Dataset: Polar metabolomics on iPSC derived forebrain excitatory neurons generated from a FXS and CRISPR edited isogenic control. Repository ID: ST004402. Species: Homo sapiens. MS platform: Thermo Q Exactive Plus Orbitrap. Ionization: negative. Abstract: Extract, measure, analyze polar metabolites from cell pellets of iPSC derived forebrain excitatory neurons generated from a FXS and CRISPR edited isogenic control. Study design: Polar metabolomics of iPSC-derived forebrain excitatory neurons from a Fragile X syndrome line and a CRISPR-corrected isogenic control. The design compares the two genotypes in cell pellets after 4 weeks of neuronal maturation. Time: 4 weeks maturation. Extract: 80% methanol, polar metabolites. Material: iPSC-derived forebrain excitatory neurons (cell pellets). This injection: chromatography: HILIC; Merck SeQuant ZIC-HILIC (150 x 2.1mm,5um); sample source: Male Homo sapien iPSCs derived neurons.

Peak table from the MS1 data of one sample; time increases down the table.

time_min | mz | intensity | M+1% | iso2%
1.97 | 321.220 | 1.2e5 | - | -
1.97 | 291.200 | 1.2e5 | - | -
1.97 | 243.116 | 1.1e5 | - | -
1.97 | 225.186 | 1.0e5 | - | -
1.97 | 73.016 | 7.7e4 | - | -
1.97 | 395.244 | 5.8e4 | - | -
1.97 | 437.291 | 4.7e4 | - | -
1.97 | 293.212 | 4.7e4 | - | -
1.97 | 379.155 | 4.6e4 | - | -
1.97 | 349.144 | 4.2e4 | - | -
1.97 | 379.249 | 4.2e4 | - | -
1.97 | 299.141 | 4.2e4 | - | -
1.98 | 239.201 | 1.1e5 | - | -
1.98 | 307.192 | 1.0e5 | 31 | -
1.98 | 646.615 | 8.2e4 | - | -
1.98 | 291.160 | 6.9e4 | - | -
1.98 | 244.120 | 6.2e4 | - | -
1.98 | 556.305 | 6.0e4 | - | -
1.98 | 672.470 | 5.7e4 | - | -
1.98 | 423.276 | 4.8e4 | - | -
1.98 | 383.280 | 4.6e4 | - | -
1.98 | 252.090 | 4.5e4 | - | -
1.98 | 353.161 | 4.4e4 | - | -
1.98 | 465.213 | 4.3e4 | - | -
1.98 | 291.173 | 4.0e4 | - | -
1.98 | 423.239 | 3.8e4 | - | -
1.98 | 367.285 | 3.4e4 | - | -
1.98 | 571.498 | 3.2e4 | - | -
2.00 | 253.217 | 2.1e5 | - | -
2.00 | 195.138 | 1.6e5 | - | -
2.00 | 842.556 | 1.6e5 | 64 | -
2.00 | 846.587 | 1.6e5 | 55 | -
2.00 | 252.074 | 1.5e5 | - | -
2.00 | 241.144 | 1.3e5 | - | -
2.00 | 848.602 | 1.1e5 | - | -
2.00 | 279.233 | 1.1e5 | - | -
2.00 | 257.212 | 1.1e5 | - | -
2.00 | 744.556 | 1.1e5 | - | -
2.00 | 233.155 | 1.0e5 | - | -
2.00 | 268.069 | 9.7e4 | - | -
2.00 | 217.073 | 9.6e4 | - | -
2.00 | 742.540 | 8.9e4 | - | -
2.00 | 367.213 | 6.4e4 | - | -
2.00 | 135.038 | 6.3e4 | - | -
2.00 | 160.070 | 6.3e4 | - | -
2.00 | 229.181 | 6.1e4 | - | -
2.00 | 256.222 | 5.9e4 | - | -
2.00 | 453.286 | 5.8e4 | - | -
2.00 | 240.100 | 5.7e4 | - | -
2.00 | 225.222 | 5.6e4 | - | -
2.00 | 291.100 | 5.1e4 | - | -
2.00 | 255.255 | 4.9e4 | - | -
2.00 | 379.213 | 4.7e4 | - | -
2.00 | 437.255 | 4.6e4 | - | -
2.00 | 255.251 | 1.3e5 | - | -
2.00 | 473.283 | 1.0e5 | - | -
2.00 | 275.166 | 9.6e4 | - | -
2.00 | 339.217 | 8.0e4 | - | -
2.00 | 295.228 | 8.0e4 | - | -
2.00 | 352.322 | 7.8e4 | - | -
2.00 | 255.362 | 7.1e4 | - | -
2.00 | 350.307 | 6.9e4 | - | -
2.00 | 247.170 | 5.8e4 | - | -
2.00 | 323.187 | 5.8e4 | - | -
2.00 | 397.260 | 5.6e4 | - | -
2.00 | 411.239 | 5.6e4 | - | -
2.00 | 369.265 | 5.3e4 | - | -
2.00 | 355.249 | 5.1e4 | - | -
2.00 | 413.255 | 4.5e4 | - | -
2.00 | 449.150 | 4.2e4 | - | -
2.00 | 395.208 | 4.2e4 | - | -
2.00 | 690.508 | 4.0e4 | - | -
2.00 | 367.176 | 3.8e4 | - | -
2.00 | 601.516 | 3.2e4 | - | -
2.00 | 308.296 | 3.2e4 | - | -
2.02 | 673.482 | 2.0e5 | 53 | -
2.02 | 311.223 | 1.5e5 | - | -
2.02 | 313.239 | 1.3e5 | - | -
2.02 | 207.138 | 1.2e5 | - | -
2.02 | 285.134 | 9.9e4 | - | -
2.02 | 212.057 | 9.0e4 | - | -
2.02 | 97.028 | 8.8e4 | - | -
2.02 | 341.234 | 7.7e4 | - | -
2.02 | 325.166 | 7.6e4 | - | -
2.02 | 267.197 | 7.0e4 | - | -
2.02 | 699.497 | 6.8e4 | - | -
2.02 | 106.036 | 6.7e4 | - | -
2.02 | 224.057 | 6.4e4 | - | -
2.02 | 341.197 | 6.2e4 | - | -
2.02 | 285.243 | 6.1e4 | - | -
2.02 | 383.208 | 6.0e4 | - | -
2.02 | 263.165 | 5.8e4 | - | -
2.02 | 325.238 | 5.7e4 | - | -
2.02 | 309.207 | 5.4e4 | - | -
2.02 | 474.285 | 5.4e4 | - | -
2.02 | 295.191 | 5.3e4 | - | -
2.02 | 313.129 | 5.2e4 | - | -
2.02 | 399.239 | 5.2e4 | - | -
2.03 | 671.466 | 1.0e5 | - | -
2.03 | 362.173 | 8.1e4 | - | -
2.03 | 353.234 | 6.8e4 | - | -
2.03 | 297.207 | 4.7e4 | - | -
2.03 | 381.192 | 4.6e4 | - | -
2.03 | 385.260 | 4.1e4 | - | -
2.03 | 439.271 | 3.9e4 | - | -
2.05 | 385.179 | 2.1e5 | 28 | -
2.05 | 283.155 | 1.8e5 | - | -
2.05 | 197.154 | 1.7e5 | - | -
2.05 | 221.154 | 1.6e5 | - | -
2.05 | 530.325 | 1.6e5 | 38 | -
2.05 | 385.166 | 1.5e5 | - | -
2.05 | 251.129 | 1.5e5 | - | -
2.05 | 255.197 | 1.5e5 | - | -
2.05 | 241.072 | 1.3e5 | - | -
2.05 | 311.150 | 1.2e5 | - | -
2.05 | 285.207 | 1.1e5 | - | -
2.05 | 183.138 | 1.0e5 | - | -
2.05 | 115.039 | 9.7e4 | - | -
2.05 | 250.158 | 9.0e4 | - | -
2.05 | 239.129 | 9.0e4 | - | -
2.05 | 257.139 | 8.4e4 | - | -
2.05 | 337.166 | 7.8e4 | - | -
2.05 | 339.181 | 6.8e4 | - | -
2.05 | 397.225 | 6.5e4 | - | -
2.05 | 369.228 | 6.1e4 | - | -
2.05 | 253.181 | 5.8e4 | - | -
2.05 | 255.088 | 5.8e4 | - | -
2.05 | 239.096 | 5.7e4 | - | -
2.05 | 331.264 | 5.6e4 | - | -
2.05 | 311.186 | 5.5e4 | - | -
2.05 | 299.201 | 5.4e4 | - | -
2.05 | 287.223 | 5.2e4 | - | -
2.05 | 425.255 | 5.1e4 | - | -
2.05 | 231.175 | 5.0e4 | - | -
2.05 | 255.124 | 1.2e5 | - | -
2.05 | 239.165 | 1.0e5 | - | -
2.05 | 325.202 | 9.9e4 | - | -
2.05 | 295.155 | 7.3e4 | - | -
2.05 | 554.325 | 6.1e4 | - | -
2.05 | 617.475 | 6.0e4 | - | -
2.05 | 373.187 | 4.6e4 | - | -
2.05 | 343.176 | 4.6e4 | - | -
2.07 | 283.192 | 1.8e5 | - | -
2.07 | 78.957 | 1.6e5 | - | -
2.07 | 241.181 | 1.2e5 | - | -
2.07 | 115.014 | 9.7e4 | - | -
2.07 | 151.075 | 9.5e4 | - | -
2.07 | 211.097 | 7.9e4 | - | -
2.07 | 251.165 | 7.4e4 | - | -
2.07 | 355.213 | 7.0e4 | - | -
2.07 | 238.153 | 6.9e4 | - | -
2.07 | 401.088 | 6.4e4 | - | -
2.07 | 369.192 | 6.3e4 | - | -
2.07 | 307.157 | 5.8e4 | - | -
2.07 | 371.207 | 5.7e4 | - | -
2.07 | 301.166 | 5.6e4 | - | -
2.07 | 257.176 | 5.6e4 | - | -
2.07 | 323.150 | 4.7e4 | - | -
2.07 | 526.294 | 2.0e5 | 34 | -
2.07 | 223.134 | 1.3e5 | - | -
2.07 | 647.466 | 1.2e5 | - | -
2.07 | 401.160 | 1.2e5 | - | -
2.07 | 327.218 | 8.2e4 | - | -
2.07 | 357.192 | 6.5e4 | - | -
2.07 | 351.183 | 6.2e4 | - | -
2.07 | 281.176 | 5.1e4 | - | -
2.07 | 329.161 | 5.0e4 | - | -
2.09 | 236.142 | 1.6e5 | - | -
2.09 | 249.126 | 1.2e5 | - | -
2.09 | 313.165 | 1.0e5 | - | -
2.09 | 215.165 | 9.6e4 | - | -
2.09 | 234.063 | 6.9e4 | - | -
2.09 | 315.254 | 6.8e4 | - | -
2.09 | 301.129 | 5.1e4 | - | -
2.10 | 467.805 | 2.1e5 | - | -
2.10 | 616.472 | 1.7e5 | - | -
2.10 | 227.165 | 1.1e5 | - | -
2.10 | 267.160 | 1.1e5 | - | -
2.10 | 253.123 | 9.6e4 | - | -
2.10 | 502.295 | 6.5e4 | - | -
2.10 | 341.161 | 6.0e4 | - | -
2.10 | 642.487 | 6.0e4 | - | -
2.10 | 343.212 | 5.1e4 | - | -
2.10 | 251.142 | 4.7e4 | - | -
2.12 | 117.033 | 2.3e5 | - | -
2.12 | 417.156 | 2.3e5 | 29 | -
2.12 | 211.133 | 2.1e5 | - | -
2.12 | 219.102 | 1.7e5 | - | -
2.12 | 420.069 | 1.7e5 | - | -
2.12 | 254.249 | 1.6e5 | - | -
2.12 | 478.294 | 1.0e5 | - | -
2.12 | 490.111 | 9.1e4 | - | -
2.12 | 167.107 | 8.6e4 | - | -
2.12 | 299.150 | 8.4e4 | - | -
2.12 | 465.308 | 8.2e4 | - | -
2.12 | 187.073 | 8.1e4 | - | -
2.12 | 285.171 | 7.9e4 | - | -
2.12 | 297.171 | 7.7e4 | - | -
2.12 | 243.196 | 6.3e4 | - | -
2.12 | 226.181 | 6.1e4 | - | -
